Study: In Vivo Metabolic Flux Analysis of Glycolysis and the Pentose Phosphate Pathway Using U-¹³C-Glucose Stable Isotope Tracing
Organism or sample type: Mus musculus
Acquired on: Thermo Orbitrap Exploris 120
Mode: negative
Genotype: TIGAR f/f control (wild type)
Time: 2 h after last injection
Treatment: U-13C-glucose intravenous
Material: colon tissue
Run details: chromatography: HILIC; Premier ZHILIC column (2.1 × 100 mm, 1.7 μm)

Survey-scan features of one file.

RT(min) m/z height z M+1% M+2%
0.03 158.9392 2.0e6 - - -
0.03 168.9893 1.3e6 - - -
0.04 117.9287 1.8e6 - - -
0.04 118.9269 4.7e5 - - -
0.04 99.9257 3.6e5 - - -
0.07 194.9058 1.1e6 - - -
0.09 99.9257 3.6e5 - - -
0.09 157.1234 2.9e5 - - -
0.09 161.9136 4.8e5 - - -
0.10 89.0244 3.1e5 - - -
0.11 154.9473 2.6e5 - - -
0.13 234.8199 9.0e5 - - -
0.13 118.9269 4.9e5 - - -
0.13 114.9493 3.5e5 - - -
0.13 89.0244 2.9e5 - - -
0.13 141.0169 3.3e5 - - -
0.15 168.9894 1.2e6 - - -
0.15 161.9136 4.8e5 - - -
0.17 160.9361 5.6e5 - - -
0.17 114.9493 3.3e5 - - -
0.18 141.0169 3.2e5 - - -
0.19 114.9341 7.5e5 - - -
0.19 160.9360 5.9e5 - - -
0.19 73.0295 4.2e5 - - -
0.20 154.9474 2.5e5 - - -
0.22 73.0295 4.2e5 - - -
0.23 168.9894 1.2e6 - - -
0.23 191.9838 3.3e5 - - -
0.24 135.8948 2.9e5 - - -
0.24 112.0517 7.1e5 - - -
0.24 201.0255 5.0e5 - - -
0.25 135.8948 3.0e5 - - -
0.27 168.9893 1.1e6 - - -
0.27 73.0295 4.4e5 - - -
0.29 160.9360 5.6e5 - - -
0.29 89.0244 3.3e5 - - -
0.29 141.0169 2.9e5 - - -
0.29 201.0255 5.0e5 - - -
0.30 114.9493 3.1e5 - - -
0.31 160.9360 7.1e5 - - -
0.32 154.9474 2.5e5 - - -
0.32 160.9355 8.8e5 - - -
0.33 194.9058 1.8e6 - - -
0.33 915.5991 7.7e5 1 61 16
0.33 703.5522 4.5e5 1 47 -
0.33 191.9838 3.8e5 - - -
0.33 773.5880 3.0e5 1 61 -
0.33 699.5205 2.4e5 1 47 -
0.33 117.9287 2.2e6 - - -
0.33 407.2955 1.5e6 1 31 -
0.33 661.4392 1.0e6 1 45 16
0.33 655.4216 9.0e5 1 42 -
0.33 199.8510 6.4e5 - - -
0.33 659.1660 6.2e5 1 34 -
0.33 585.3288 5.5e5 1 39 -
0.33 409.3111 5.3e5 1 23 -
0.33 723.1783 4.8e5 1 23 -
0.33 675.5206 4.5e5 1 41 -
0.33 787.1910 4.0e5 1 27 -
0.33 701.5367 2.5e5 - - -
0.33 299.7764 2.4e5 - - -
0.33 433.1406 2.3e5 - - -
0.34 443.2474 1.9e6 1 22 7
0.34 91.0221 6.4e5 - - -
0.34 595.1537 6.2e5 - - -
0.34 201.0255 6.1e5 - - -
0.34 407.2475 5.9e5 1 32 -
0.34 531.1410 3.9e5 - - -
0.34 293.1758 3.6e5 - - -
0.34 141.0169 3.4e5 - - -
0.34 149.0096 3.3e5 - - -
0.34 534.2627 3.2e5 - - -
0.34 280.0476 3.1e5 - - -
0.34 461.2909 1.7e6 1 30 86
0.34 413.2908 1.3e6 1 34 -
0.34 114.9341 9.6e5 - - -
0.34 463.3062 7.4e5 - - -
0.34 118.9269 6.1e5 - - -
0.34 285.2224 6.0e5 - - -
0.34 577.1201 4.3e5 - - -
0.34 349.0227 4.1e5 - - -
0.34 157.1234 3.8e5 - - -
0.34 96.1676 3.3e5 - - -
0.34 723.4970 3.2e5 - - -
0.34 441.3221 3.2e5 - - -
0.34 585.1982 2.9e5 - - -
0.34 565.2294 2.7e5 - - -
0.34 388.1555 2.6e5 - - -
0.34 277.1661 1.8e6 - - -
0.34 415.3065 1.7e6 1 31 -
0.34 917.4274 1.4e6 1 71 -
0.34 434.2660 1.0e6 1 24 -
0.34 941.4271 1.0e6 1 80 -
0.34 943.4430 9.1e5 1 94 -
0.34 321.0280 5.4e5 - - -
0.34 99.9257 5.1e5 - - -
0.34 723.5936 5.0e5 1 49 -
0.34 893.4276 4.9e5 - - -
0.34 165.0409 4.9e5 - - -
0.34 391.2492 4.1e5 - - -
0.34 389.2909 3.4e5 - - -
0.34 815.4872 3.1e5 - - -
0.35 301.1662 1.5e6 1 16 -
0.35 919.4430 1.1e6 1 64 -
0.35 477.1950 1.1e6 1 28 -
0.35 848.5340 9.7e5 1 58 -
0.35 250.1449 8.8e5 - - -
0.35 365.3425 8.5e5 - - -
0.35 198.0309 7.3e5 - - -
0.35 413.1969 5.1e5 - - -
0.35 479.2105 4.4e5 - - -
0.35 869.4279 3.7e5 - - -
0.35 321.2104 3.4e5 - - -
0.35 433.2148 2.9e5 - - -
0.35 417.3222 2.6e5 - - -
0.35 453.1952 2.5e5 - - -
0.35 839.4868 2.3e5 - - -
0.35 337.3112 2.2e6 1 23 -
0.35 136.8917 1.7e6 - - -
0.35 233.1547 1.6e6 1 11 -
0.35 180.0316 1.4e6 - - -
0.35 311.2954 1.3e6 - - -
0.35 361.3111 1.2e6 - - -
0.35 680.5013 9.7e5 - - -
0.35 659.5253 8.6e5 - - -
0.35 135.8948 8.5e5 - - -
0.35 656.5010 8.3e5 - - -
0.35 363.3268 6.4e5 - - -
0.35 385.3112 2.7e5 - - -
0.36 431.1894 1.1e6 - - -
0.36 319.2645 9.4e5 - - -
0.36 211.1340 8.8e5 - - -
0.36 387.2518 8.6e5 - - -
0.36 114.9493 7.8e5 - - -
0.36 381.2317 7.1e5 - - -
0.36 312.2992 6.6e5 - - -
0.36 791.4864 4.9e5 - - -
0.36 239.0597 2.0e6 - - -
0.36 793.5026 1.9e6 1 65 -
0.36 866.5915 1.7e6 1 45 -
0.36 864.5756 1.7e6 - - -
0.36 337.2054 1.5e6 - - -
0.36 845.5334 1.4e6 1 47 -
0.36 224.0279 1.1e6 - - -
0.36 191.1805 1.0e6 - - -
0.36 297.2800 1.0e6 - - -
0.36 225.0252 8.4e5 - - -
0.36 297.0471 7.2e5 - - -
0.36 824.5814 6.7e5 - - -
0.36 159.9392 6.1e5 - - -
0.36 341.2698 5.0e5 - - -
0.36 330.2426 4.8e5 - - -
0.36 403.2256 4.7e5 - - -
0.36 606.7508 4.1e5 - - -
0.37 795.5179 1.5e6 1 42 -
0.37 769.5021 1.4e6 1 48 -
0.37 838.5596 1.2e6 1 45 -
0.37 429.1738 1.2e6 - - -
0.37 821.5334 9.4e5 1 76 -
0.37 363.2517 7.9e5 - - -
0.37 76.3125 6.6e5 - - -
0.37 75.8084 6.1e5 - - -
0.37 405.1738 2.3e6 - - -
0.37 868.6072 1.7e6 1 62 -
0.37 353.2004 6.6e5 - - -
0.37 812.5437 4.9e5 - - -
0.37 373.2530 4.4e5 - - -
0.38 155.0269 1.7e6 - - -
0.38 772.5269 1.3e6 - - -
0.38 267.1138 1.3e6 - - -
0.38 293.2485 1.3e6 - - -
0.38 771.5173 9.7e5 - - -
0.38 606.7465 8.2e5 - - -
0.38 70.3124 8.2e5 - - -
0.38 70.3116 5.9e5 - - -
0.38 317.2483 5.0e5 - - -
0.38 381.1738 1.5e6 - - -
0.38 817.5794 1.4e6 - - -
0.38 229.1961 1.4e6 - - -
0.38 773.5328 1.2e6 - - -
0.38 112.0516 1.2e6 - - -
0.38 302.2207 1.1e6 - - -
0.38 745.5025 8.8e5 - - -
0.38 865.5789 8.5e5 - - -
0.38 764.5442 6.9e5 - - -
0.38 89.0244 6.4e5 - - -
0.38 269.6669 4.9e5 - - -
0.38 403.1582 2.3e6 1 35 -
0.38 746.5129 1.8e6 - - -
0.38 184.9843 1.8e6 - - -
0.38 249.1496 1.6e6 - - -
0.38 814.5601 1.3e6 1 62 -
0.38 291.2329 8.2e5 - - -
0.38 370.2784 7.9e5 - - -
0.38 434.2370 7.1e5 - - -
0.39 342.2471 1.0e6 - - -
0.39 379.1581 1.0e6 - - -
0.39 270.2519 7.1e5 - - -
0.39 788.5233 6.7e5 - - -
0.39 325.2172 6.0e5 - - -
0.39 458.2084 4.2e5 - - -
0.39 242.2207 1.6e6 - - -
0.39 299.2017 1.5e6 - - -
0.39 790.5603 1.5e6 - - -
0.39 433.2723 1.4e6 - - -
0.39 266.1513 1.3e6 - - -
0.39 818.5916 1.2e6 1 61 -
0.39 764.5227 1.0e6 1 76 -
0.39 325.2750 6.4e5 - - -
0.39 353.2099 3.7e5 - - -
0.40 307.1916 2.0e6 - - -
0.40 165.0409 1.4e6 - - -
0.40 388.2528 1.3e6 - - -
0.40 410.2370 1.2e6 - - -
0.40 437.3038 1.0e6 - - -
0.40 738.5072 7.3e5 - - -
0.40 355.1580 6.5e5 - - -
0.40 385.2359 6.0e5 - - -
0.40 205.1961 5.6e5 - - -
0.40 432.1926 5.4e5 - - -
0.40 401.2096 4.2e5 - - -
0.40 435.2881 2.2e6 1 33 -
0.40 343.2278 1.5e6 - - -
0.40 347.2591 1.3e6 - - -
0.40 345.2435 1.1e6 - - -
0.40 386.2372 1.0e6 - - -
0.40 766.5385 8.0e5 - - -
0.40 788.5448 7.2e5 - - -
0.40 844.6047 7.1e5 - - -
0.40 451.2831 5.7e5 - - -
0.40 750.5444 5.4e5 - - -
0.40 457.2105 4.3e5 - - -
0.41 390.2683 1.2e6 - - -
0.41 299.0265 1.1e6 - - -
0.41 507.1820 9.1e5 - - -
0.41 361.2362 7.7e5 - - -
0.41 317.2123 5.9e5 - - -
0.41 461.2673 3.8e5 - - -
0.41 362.2369 1.3e6 - - -
0.41 239.2017 1.3e6 - - -
0.41 208.0265 1.1e6 - - -
0.41 323.2593 8.6e5 - - -
0.41 283.1104 8.3e5 - - -
0.41 791.5637 7.3e5 - - -
0.41 135.0452 6.6e5 - - -
0.41 275.2017 6.0e5 - - -
0.42 249.1861 1.8e6 - - -
0.42 144.0455 1.4e6 - - -
0.42 213.1860 1.3e6 - - -
0.42 265.2174 8.7e5 - - -
0.42 845.6087 5.5e5 - - -
0.42 481.2106 4.5e5 - - -
0.42 379.2255 4.2e5 - - -
0.42 309.2438 3.4e5 - - -
0.42 168.9894 2.1e6 - - -
0.42 825.5831 2.6e5 - - -
0.43 423.2516 1.1e6 - - -
0.43 195.1391 8.0e5 - - -
0.43 307.2279 7.6e5 - - -
0.43 226.1894 5.5e5 - - -
0.43 283.2278 5.4e5 - - -
0.43 314.2160 5.1e5 - - -
0.43 535.2133 5.1e5 - - -
0.43 437.2906 3.8e5 - - -
0.43 826.5963 2.5e5 - - -
0.43 509.1976 1.1e6 - - -
0.43 377.0700 8.7e5 - - -
0.43 285.2436 7.8e5 - - -
0.43 73.0295 7.2e5 - - -
0.43 239.1289 5.2e5 - - -
0.43 207.1390 3.9e5 - - -
0.43 223.1704 2.0e6 1 17 -
0.43 121.0295 1.8e6 - - -
0.43 151.0401 4.4e5 - - -
0.43 401.2101 2.4e5 - - -
0.44 293.2122 1.3e6 1 17 -
0.44 138.0197 7.3e5 - - -
0.44 118.9269 5.6e5 - - -
0.44 211.1704 3.8e5 - - -
0.44 559.4726 2.9e5 - - -
0.44 453.3009 8.4e5 - - -
0.44 281.2374 2.9e5 - - -
0.44 235.1703 2.6e5 - - -
0.44 465.3046 2.5e5 - - -
0.45 249.1531 1.9e6 1 11 -
0.45 269.1312 1.5e6 1 21 -
0.45 630.3412 9.9e5 1 41 -
0.45 761.5815 8.5e5 1 58 -
0.45 255.1967 5.2e5 - - -
0.45 277.1809 3.9e5 - - -
0.45 257.2122 3.9e5 - - -
0.45 608.3570 3.0e5 - - -
0.45 826.5602 3.0e5 - - -
0.45 632.3568 2.9e5 - - -
0.45 510.2002 2.9e5 - - -
0.45 369.0563 2.4e5 - - -
0.45 281.2124 1.4e6 1 21 -
0.45 185.1547 1.1e6 - - -
0.45 197.1547 7.8e5 - - -
0.45 824.5817 3.9e5 - - -
0.45 277.1444 3.8e5 - - -
0.45 508.3045 3.6e5 - - -
0.45 229.1809 2.9e5 - - -
0.45 84.9906 2.8e5 - - -
0.45 205.1597 2.4e5 - - -
0.45 261.1860 2.3e5 - - -
0.45 431.1953 2.3e5 - - -
0.46 267.1966 7.1e5 1 21 -
0.46 556.3047 5.9e5 1 32 -
0.46 375.2904 1.5e6 1 24 -
0.46 243.1966 5.5e5 - - -
0.46 249.1496 4.8e5 - - -
0.46 183.0047 3.6e5 - - -
0.46 433.3323 3.5e5 - - -
0.46 87.0034 3.2e5 - - -
0.47 216.8538 1.8e6 - - -
0.47 248.1326 1.3e6 - - -
0.47 275.1436 5.3e5 - - -
0.47 311.2228 5.2e5 1 20 -
0.47 201.0255 4.5e5 - - -
0.47 379.2489 3.0e5 - - -
0.47 485.3272 2.9e5 - - -
0.47 214.1449 4.6e5 - - -
0.47 194.9059 3.1e5 - - -
0.47 161.9136 2.9e5 - - -
0.47 554.2895 2.8e5 1 37 -
0.47 199.0070 1.3e6 - - -
0.47 321.0438 7.5e5 - - -
0.47 245.0125 5.3e5 - - -
0.47 328.2129 5.0e5 - - -
0.47 553.2765 4.3e5 - - -
0.47 235.1374 4.2e5 - - -
0.47 337.0388 2.7e5 - - -
0.48 834.5287 1.0e6 - - -
0.48 201.0227 5.8e5 1 20 -
0.48 530.2892 3.9e5 - - -
0.48 131.0714 2.5e5 - - -
0.48 469.2959 2.5e5 - - -
0.48 606.2141 2.4e5 - - -
0.48 241.1809 1.5e6 1 15 -
0.48 315.2541 4.8e5 - - -
0.48 230.9968 3.8e5 - - -
0.48 636.4247 3.1e5 - - -
0.49 221.1547 1.1e6 1 15 -
0.49 225.0076 8.0e5 - - -
0.49 183.1390 3.0e5 - - -
0.49 584.3578 2.5e5 - - -
0.49 239.1653 2.0e6 1 17 -
0.49 236.1054 2.0e6 1 14 -
0.49 552.2733 1.3e6 - - -
0.49 506.2888 9.6e5 1 29 -
0.49 313.2385 6.8e5 1 16 -
0.49 265.1809 6.1e5 1 19 -
0.49 640.2924 5.8e5 1 39 -
0.49 309.1704 5.3e5 1 25 -
0.49 234.1169 3.9e5 - - -
0.49 652.1984 3.1e5 - - -
0.49 220.1468 2.6e5 - - -
0.50 165.9790 5.5e5 - - -
0.50 609.3969 4.0e5 - - -
0.50 655.1982 3.0e5 - - -
0.50 638.2769 2.6e5 - - -
0.50 810.5293 8.5e5 1 52 -
0.50 605.3662 3.4e5 - - -
0.50 227.1653 3.4e5 - - -
0.50 395.1242 3.0e5 - - -
0.50 480.2735 2.9e5 - - -
0.50 610.4096 2.4e5 - - -
0.51 153.0193 1.2e6 - - -
0.51 300.1024 7.5e5 - - -
0.51 609.2140 2.4e5 - - -
0.51 414.2133 1.1e6 1 25 -
0.51 626.3464 5.5e5 1 47 -
0.52 886.5533 1.7e6 - - -
0.52 608.3936 1.2e6 - - -
0.52 604.3626 1.0e6 - - -
0.52 169.1234 3.8e5 - - -
0.52 596.3934 3.6e5 1 30 -
0.52 630.3775 2.7e5 - - -
0.52 220.1013 1.5e6 - - -
0.52 858.5219 8.9e5 - - -
0.52 269.1394 6.9e5 - - -
0.52 884.5375 6.2e5 - - -
0.52 473.3273 4.9e5 1 40 -
0.52 457.3323 4.7e5 - - -
0.52 107.0502 3.8e5 - - -
0.52 478.2577 3.3e5 - - -
0.52 558.2922 3.0e5 - - -
0.52 538.3514 1.0e6 1 30 -
0.52 509.3444 7.3e5 1 17 -
0.52 203.0020 4.1e5 - - -
0.52 789.5480 3.0e5 - - -
0.52 208.1191 2.9e5 - - -
0.52 247.1122 2.5e5 - - -
0.53 215.1653 8.8e5 - - -
0.53 887.5625 7.7e5 1 55 -
0.53 291.0544 5.3e5 - - -
0.53 557.3197 4.1e5 - - -
0.53 501.3221 2.5e5 - - -
0.53 652.3234 2.3e5 - - -
